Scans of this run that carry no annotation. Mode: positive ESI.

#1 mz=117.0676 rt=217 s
91.0521 11
117.0673 100

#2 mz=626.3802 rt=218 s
89.0571 5
177.1116 10
221.1433 9
241.9479 6
265.9427 8
315.1043 8
443.1115 6
476.9893 9
515.0930 5
541.0144 6
622.3347 5
623.0295 100
624.0378 40
624.3659 7

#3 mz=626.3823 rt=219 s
221.1407 8
243.9436 11
245.9368 16
274.9305 7
329.9598 8
332.9438 7
334.1852 7
456.9996 11
478.9932 11
542.0209 10
558.0295 10
622.0232 10
623.0318 100
624.0304 28

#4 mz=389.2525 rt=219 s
133.9887 10
179.0498 10
199.9787 10
205.0702 10
273.0728 11
295.1168 9
331.1436 11
336.0370 10
339.0578 10
355.2077 11
368.9708 10
387.2356 12
387.7207 13
389.2495 100

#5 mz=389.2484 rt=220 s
97.0987 7
115.0517 6
193.0844 6
206.1428 8
250.0451 6
251.0831 6
252.0812 6
271.9693 8
283.0983 13
331.1054 6
368.0698 6
369.0164 7
375.1125 6
389.2500 100

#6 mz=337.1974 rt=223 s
107.0436 7
115.0404 9
150.0957 7
184.0648 8
191.0532 12
203.1709 7
214.0804 7
251.0634 9
306.0891 8
320.1973 7
326.7007 9
335.1522 9
335.1857 29
337.1984 100

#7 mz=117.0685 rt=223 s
115.0530 17
117.0670 100

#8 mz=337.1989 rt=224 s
98.9843 7
116.0034 8
121.0585 9
149.0571 7
160.9936 7
216.1171 10
225.0391 7
230.9022 12
293.0002 7
294.0255 9
294.1400 7
295.0834 11
335.1827 14
337.1977 100

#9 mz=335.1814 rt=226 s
129.0768 7
176.0169 10
201.0438 6
209.0457 5
215.0607 5
227.1897 5
253.1461 7
255.0420 8
259.1331 7
262.9745 6
281.0683 5
301.0666 6
309.0411 6
335.1853 100

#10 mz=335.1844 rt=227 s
102.0287 9
109.1046 7
115.0535 7
128.9628 8
133.0606 7
233.0959 9
245.1008 8
258.1573 7
271.0300 9
277.0431 8
310.0148 8
314.1019 9
325.0969 9
335.1820 100

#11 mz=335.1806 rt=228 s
79.0204 5
105.0698 6
112.0747 5
117.0694 5
149.0556 5
171.1171 6
192.9966 5
235.0930 7
245.0909 9
280.9933 6
290.0441 6
292.0453 8
333.1646 10
335.1842 100

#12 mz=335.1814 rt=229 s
93.0689 5
135.0143 5
140.1098 5
155.0682 5
181.0851 6
191.0269 5
202.0619 5
203.0682 5
219.0660 6
227.2008 9
241.1172 8
258.0773 5
277.1367 5
335.1828 100

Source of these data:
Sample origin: Homo sapiens
Mass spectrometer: maXis
Study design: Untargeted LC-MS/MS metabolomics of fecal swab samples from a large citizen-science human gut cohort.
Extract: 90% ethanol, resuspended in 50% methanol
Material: feces
Study: AmericanGut3K dataset
Keywords: Fecal
